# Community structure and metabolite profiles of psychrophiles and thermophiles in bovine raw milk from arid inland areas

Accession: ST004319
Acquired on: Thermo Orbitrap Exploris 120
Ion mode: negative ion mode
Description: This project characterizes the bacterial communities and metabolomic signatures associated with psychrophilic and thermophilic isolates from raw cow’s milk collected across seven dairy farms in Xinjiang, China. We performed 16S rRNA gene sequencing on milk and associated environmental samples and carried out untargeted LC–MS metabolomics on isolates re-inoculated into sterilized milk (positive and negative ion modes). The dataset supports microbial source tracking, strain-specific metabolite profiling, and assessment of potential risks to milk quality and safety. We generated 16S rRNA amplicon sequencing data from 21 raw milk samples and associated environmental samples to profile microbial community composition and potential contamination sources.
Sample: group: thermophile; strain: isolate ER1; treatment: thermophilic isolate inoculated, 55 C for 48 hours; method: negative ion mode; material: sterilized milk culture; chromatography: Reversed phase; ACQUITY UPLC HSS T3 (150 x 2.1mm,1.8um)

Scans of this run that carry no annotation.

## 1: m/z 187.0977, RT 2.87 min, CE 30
(47.177,70) / (47.245,65) / (60.350,74) / (61.200,67) / (88.128,64) / (125.097,100)

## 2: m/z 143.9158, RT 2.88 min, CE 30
(45.958,5) / (99.926,100) / (143.916,24)

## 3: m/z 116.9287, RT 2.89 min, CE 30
(73.030,2) / (99.926,2) / (116.929,100)

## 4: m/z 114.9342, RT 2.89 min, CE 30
(43.089,12) / (51.477,11) / (51.768,15) / (53.592,11) / (86.767,10) / (88.382,11) / (114.934,100)

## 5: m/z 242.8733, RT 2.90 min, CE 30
(129.986,27) / (152.439,26) / (197.285,28) / (242.873,100)

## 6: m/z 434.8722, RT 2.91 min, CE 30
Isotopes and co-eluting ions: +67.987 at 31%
(73.020,38) / (109.055,39) / (109.125,39) / (126.009,46) / (174.957,100) / (250.172,38)

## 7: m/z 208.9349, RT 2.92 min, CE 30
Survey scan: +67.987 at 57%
(90.459,88) / (99.904,100) / (128.037,95) / (129.146,93) / (153.761,96)

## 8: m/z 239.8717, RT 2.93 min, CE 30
(92.245,46) / (126.946,42) / (142.241,44) / (239.872,100)

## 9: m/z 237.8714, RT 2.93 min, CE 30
(69.468,25) / (70.810,23) / (139.467,25) / (237.871,100)

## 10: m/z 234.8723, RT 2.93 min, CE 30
(70.033,29) / (128.065,31) / (136.836,27) / (163.919,30) / (234.873,100)

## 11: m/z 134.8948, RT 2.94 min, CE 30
(44.704,11) / (51.490,12) / (63.474,12) / (134.895,100)

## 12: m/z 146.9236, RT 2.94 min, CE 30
(44.998,49) / (70.464,18) / (93.397,18) / (94.478,20) / (102.934,34) / (118.966,100)

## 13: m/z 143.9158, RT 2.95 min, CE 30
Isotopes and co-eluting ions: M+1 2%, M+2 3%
(46.984,5) / (46.992,5) / (99.926,100) / (143.916,27)

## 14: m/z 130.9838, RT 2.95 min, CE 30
(45.044,90) / (46.902,92) / (88.885,100)

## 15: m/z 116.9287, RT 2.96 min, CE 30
(73.030,2) / (99.926,2) / (116.929,100)

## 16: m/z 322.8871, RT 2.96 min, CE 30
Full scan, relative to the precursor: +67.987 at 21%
(55.545,90) / (68.511,76) / (73.327,92) / (84.609,75) / (88.420,85) / (102.934,100) / (157.413,84) / (174.956,92)

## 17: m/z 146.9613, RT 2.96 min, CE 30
(44.998,45) / (59.014,27) / (86.949,28) / (102.934,68) / (118.967,100)

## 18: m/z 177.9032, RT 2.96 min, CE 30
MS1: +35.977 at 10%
(70.035,43) / (88.341,47) / (93.048,46) / (98.491,43) / (177.903,100)

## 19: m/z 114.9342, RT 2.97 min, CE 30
(71.767,12) / (88.917,12) / (114.934,100)

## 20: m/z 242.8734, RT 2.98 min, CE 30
(98.913,26) / (146.180,30) / (162.807,27) / (242.873,100)

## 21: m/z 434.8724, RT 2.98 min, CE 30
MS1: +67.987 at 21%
(89.783,23) / (90.536,27) / (105.204,25) / (174.956,100) / (183.341,24)

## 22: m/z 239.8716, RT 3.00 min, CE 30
(61.325,23) / (193.832,27) / (239.872,100)

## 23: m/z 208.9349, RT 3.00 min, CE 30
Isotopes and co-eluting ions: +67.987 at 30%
(68.206,92) / (71.884,89) / (107.875,100) / (110.691,97) / (145.417,88)

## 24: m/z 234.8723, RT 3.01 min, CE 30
(51.685,25) / (55.422,28) / (66.292,22) / (89.644,21) / (116.505,23) / (118.479,19) / (149.058,21) / (234.873,100)

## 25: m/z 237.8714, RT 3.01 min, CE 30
(54.932,21) / (78.003,21) / (177.101,23) / (237.871,100)

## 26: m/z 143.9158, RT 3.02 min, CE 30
(40.397,5) / (47.606,6) / (47.614,6) / (69.997,6) / (99.926,100) / (143.916,26)

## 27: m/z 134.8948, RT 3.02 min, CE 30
(55.244,10) / (68.361,9) / (76.699,10) / (87.898,8) / (99.687,9) / (112.428,10) / (134.895,100)

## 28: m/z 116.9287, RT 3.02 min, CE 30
(73.030,3) / (99.926,2) / (116.929,100)

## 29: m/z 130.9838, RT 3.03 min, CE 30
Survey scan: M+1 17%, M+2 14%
(42.898,92) / (48.131,100) / (80.060,90) / (92.045,95)

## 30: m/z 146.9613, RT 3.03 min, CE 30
(40.452,34) / (43.553,29) / (44.998,53) / (53.687,32) / (102.934,75) / (118.966,100)

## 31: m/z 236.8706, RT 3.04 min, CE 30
(56.564,31) / (73.534,29) / (77.102,28) / (111.278,27) / (120.640,29) / (148.123,27) / (189.547,28) / (236.871,100)

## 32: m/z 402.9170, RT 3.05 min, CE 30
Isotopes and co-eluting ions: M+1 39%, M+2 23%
(88.915,64) / (174.956,100) / (177.116,75) / (349.013,72)

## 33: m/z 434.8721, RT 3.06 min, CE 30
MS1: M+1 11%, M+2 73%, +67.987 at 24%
(66.030,45) / (174.957,100) / (260.227,48) / (315.394,55) / (370.142,50)

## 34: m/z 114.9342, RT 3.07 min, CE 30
(47.111,14) / (50.370,12) / (59.376,16) / (89.995,14) / (114.934,100)

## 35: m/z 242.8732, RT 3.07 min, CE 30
(65.931,48) / (66.432,49) / (236.604,53) / (242.873,100)

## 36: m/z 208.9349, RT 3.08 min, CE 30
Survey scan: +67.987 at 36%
(47.062,82) / (49.014,74) / (104.135,100) / (136.097,83)

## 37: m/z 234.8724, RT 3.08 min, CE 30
(75.996,4) / (84.959,5) / (101.917,5) / (107.015,4) / (183.193,5) / (206.826,4) / (234.873,100)

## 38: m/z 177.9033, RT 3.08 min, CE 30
(49.853,70) / (62.906,73) / (87.672,72) / (151.558,77) / (177.904,100)

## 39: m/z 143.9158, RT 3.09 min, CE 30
(54.638,5) / (58.604,6) / (78.800,6) / (90.246,6) / (98.309,6) / (99.926,100) / (130.490,5) / (143.916,29)

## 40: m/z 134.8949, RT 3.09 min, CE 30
(42.061,9) / (59.282,7) / (115.326,9) / (134.895,100)

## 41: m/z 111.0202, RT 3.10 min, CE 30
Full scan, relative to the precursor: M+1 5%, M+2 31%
(83.290,15) / (107.631,17) / (111.020,100)

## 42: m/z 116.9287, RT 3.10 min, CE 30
(73.030,2) / (99.926,2) / (116.929,100)

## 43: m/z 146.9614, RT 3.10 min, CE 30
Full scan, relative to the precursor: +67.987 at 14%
(44.998,55) / (102.934,51) / (103.953,33) / (118.967,100)

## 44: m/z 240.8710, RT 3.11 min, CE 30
(75.157,2) / (240.871,100)

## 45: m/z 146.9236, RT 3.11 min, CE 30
(44.998,46) / (102.934,47) / (108.022,29) / (118.967,100)

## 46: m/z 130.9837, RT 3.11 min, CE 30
(74.922,70) / (102.989,100) / (128.072,68)

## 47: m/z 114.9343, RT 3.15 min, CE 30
(52.495,16) / (60.578,16) / (76.839,15) / (94.236,16) / (102.988,17) / (114.934,100)

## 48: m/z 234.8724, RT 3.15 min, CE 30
(51.043,4) / (61.729,4) / (155.101,5) / (234.872,100)

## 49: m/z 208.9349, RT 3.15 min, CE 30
(52.790,98) / (66.390,93) / (66.646,100)

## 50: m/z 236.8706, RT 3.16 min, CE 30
(91.261,39) / (98.586,40) / (236.871,100)

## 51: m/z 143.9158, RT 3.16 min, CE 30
(44.938,6) / (73.617,5) / (99.926,100) / (143.916,27)

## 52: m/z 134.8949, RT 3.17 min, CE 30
(48.957,2) / (134.895,100)

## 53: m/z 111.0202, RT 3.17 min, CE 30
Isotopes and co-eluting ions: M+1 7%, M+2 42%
(41.999,38) / (49.295,17) / (65.760,20) / (101.834,20) / (111.020,100)

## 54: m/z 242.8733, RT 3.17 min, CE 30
(101.621,44) / (192.368,46) / (242.873,100)

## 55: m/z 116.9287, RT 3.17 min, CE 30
(73.030,2) / (99.926,2) / (116.929,100)

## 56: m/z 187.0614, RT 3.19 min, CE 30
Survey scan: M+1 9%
(43.803,72) / (52.505,80) / (52.517,75) / (62.977,77) / (92.231,80) / (92.470,82) / (92.701,100) / (149.247,85) / (187.064,81)

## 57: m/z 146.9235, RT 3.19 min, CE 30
(44.998,34) / (66.084,23) / (102.934,45) / (118.966,100)

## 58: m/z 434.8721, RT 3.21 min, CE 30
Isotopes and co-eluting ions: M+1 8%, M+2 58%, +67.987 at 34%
(64.464,30) / (65.372,33) / (75.342,35) / (138.275,31) / (145.058,35) / (174.957,100) / (226.159,40) / (426.550,36)

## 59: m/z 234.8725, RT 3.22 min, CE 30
(50.766,5) / (54.190,5) / (75.291,5) / (89.635,4) / (90.093,4) / (234.873,100)

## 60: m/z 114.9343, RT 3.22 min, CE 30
(45.482,19) / (52.615,19) / (56.837,19) / (102.852,21) / (114.934,100)

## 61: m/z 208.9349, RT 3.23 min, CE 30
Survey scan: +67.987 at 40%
(50.394,92) / (50.945,84) / (77.253,87) / (98.641,100)

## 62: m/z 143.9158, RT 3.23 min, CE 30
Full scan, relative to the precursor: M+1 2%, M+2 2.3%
(45.223,6) / (47.510,6) / (83.222,6) / (99.926,100) / (143.916,35)

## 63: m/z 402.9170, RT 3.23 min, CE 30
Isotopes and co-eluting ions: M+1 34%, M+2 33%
(65.492,88) / (100.021,88) / (140.709,93) / (174.956,100) / (209.344,92)
